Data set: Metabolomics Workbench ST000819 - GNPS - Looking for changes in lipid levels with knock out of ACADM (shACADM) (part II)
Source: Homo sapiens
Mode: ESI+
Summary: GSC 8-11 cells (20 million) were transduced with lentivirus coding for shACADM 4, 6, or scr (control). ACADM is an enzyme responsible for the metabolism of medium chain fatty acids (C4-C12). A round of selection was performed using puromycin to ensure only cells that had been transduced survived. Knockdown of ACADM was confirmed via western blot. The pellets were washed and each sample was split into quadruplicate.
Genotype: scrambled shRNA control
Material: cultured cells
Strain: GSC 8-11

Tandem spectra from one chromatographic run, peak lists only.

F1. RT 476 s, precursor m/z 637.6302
637.6304[100]
619.6113[16]
602.5302[3]
602.5129[5]
522.4534[3]
371.3571[6]
353.3671[4]
353.3430[7]
339.2829[11]
313.2751[9]
311.2930[3]
264.2741[3]
88.1141[3]
59.0633[7]

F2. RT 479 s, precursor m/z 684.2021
684.2009[100]
429.0872[25]
400.9840[2]
355.0667[11]
341.0178[14]
295.1010[1]
281.0504[3]
266.9982[1]
221.0826[4]
207.0315[2]
147.0651[1]

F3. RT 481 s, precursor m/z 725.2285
725.2305[100]
667.5196[8]
643.5287[26]
335.1323[1]
335.1164[6]
59.0635[10]

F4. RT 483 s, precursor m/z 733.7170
733.7147[100]
646.6130[12]
628.6014[26]
592.5742[12]
421.3256[10]
420.3248[7]
393.2995[3]
370.3394[3]
342.3075[5]
341.3036[5]
314.2759[12]
313.2739[14]
264.2703[3]
88.1135[25]

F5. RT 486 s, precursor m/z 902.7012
902.6964[100]
844.6750[55]
815.6962[33]
761.6355[2]
184.0723[15]

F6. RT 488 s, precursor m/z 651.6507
651.6481[100]
649.5619[1]
593.5956[11]
327.3374[1]
310.3113[2]
309.3267[1]
59.0638[18]

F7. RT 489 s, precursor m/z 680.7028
680.6989[100]
663.4501[15]
607.3878[3]
593.5940[14]
551.3284[3]
495.2572[2]
327.3372[1]
310.3109[2]
309.3258[1]
88.1131[17]

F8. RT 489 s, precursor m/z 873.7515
815.6960[100]
184.0717[13]

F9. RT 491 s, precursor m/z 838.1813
779.6332[5]
779.6059[27]
778.6049[100]
655.6152[17]
654.6127[62]
362.2706[4]

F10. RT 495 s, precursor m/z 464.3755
464.3727[100]
447.3866[8]
447.1111[6]
429.3581[5]
343.0164[7]
74.0982[93]

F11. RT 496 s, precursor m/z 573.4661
573.4642[100]
556.5350[24]
538.5494[5]
538.5237[26]
314.2786[10]
313.2698[13]
59.0635[19]

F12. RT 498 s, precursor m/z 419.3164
419.3119[100]
402.3202[6]
384.3338[14]
384.3232[6]
293.1654[17]
275.1524[3]
167.0353[5]
149.0217[49]
127.1462[17]
88.1127[4]
85.1026[5]
71.0907[6]
59.0662[2]
57.0766[4]
